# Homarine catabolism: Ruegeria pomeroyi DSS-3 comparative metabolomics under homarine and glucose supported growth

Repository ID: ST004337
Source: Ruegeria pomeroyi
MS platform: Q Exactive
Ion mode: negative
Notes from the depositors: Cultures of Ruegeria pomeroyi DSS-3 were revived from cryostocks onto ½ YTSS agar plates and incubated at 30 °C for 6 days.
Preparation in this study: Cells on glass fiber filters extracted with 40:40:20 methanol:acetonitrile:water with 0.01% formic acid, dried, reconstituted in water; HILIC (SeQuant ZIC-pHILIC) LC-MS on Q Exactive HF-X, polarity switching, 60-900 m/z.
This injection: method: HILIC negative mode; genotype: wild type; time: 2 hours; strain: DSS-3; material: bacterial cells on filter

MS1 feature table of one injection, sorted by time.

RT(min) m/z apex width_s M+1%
17.72 66.0085 2.4e5 4 -
17.72 95.0238 2.3e5 11 -
17.72 110.0348 2.1e5 33 -
17.72 175.0617 2.0e5 16 -
17.72 111.0551 1.9e5 26 -
17.72 123.0552 1.9e5 21 -
17.72 107.0238 1.9e5 13 -
17.72 130.0399 1.8e5 65 -
17.72 99.0187 1.7e5 18 -
17.72 186.0777 1.6e5 18 -
17.72 108.0191 1.4e5 14 -
17.72 137.0346 1.3e5 14 -
17.72 96.0078 1.3e5 5 -
17.72 149.0458 1.2e5 16 -
17.72 166.0612 1.1e5 13 -
17.72 93.0081 1.1e5 12 -
17.72 172.0620 1.1e5 9 -
17.72 187.0618 1.0e5 13 -
17.72 67.0289 1.0e5 31 -
17.72 202.0727 9.9e4 9 -
17.72 140.0454 9.5e4 20 -
17.72 61.0026 9.5e4 10 -
17.72 173.0460 9.4e4 8 -
17.72 84.0190 9.3e4 4 -
17.72 150.0299 8.8e4 17 -
17.72 69.0081 8.7e4 27 -
17.72 96.0554 7.9e4 19 -
17.72 123.0188 7.7e4 12 -
17.72 94.0285 7.0e4 35 -
17.72 116.0242 6.6e4 6 -
17.72 135.0665 6.4e4 7 -
17.72 174.0665 6.3e4 10 -
17.72 76.9867 6.1e4 8 -
17.72 164.0819 6.1e4 11 -
17.72 120.0191 5.8e4 28 -
17.72 178.0613 5.3e4 34 -
17.72 119.0602 5.1e4 49 -
17.72 188.0570 5.0e4 5 -
17.72 135.0301 5.0e4 44 -
17.72 191.0932 4.6e4 87 -
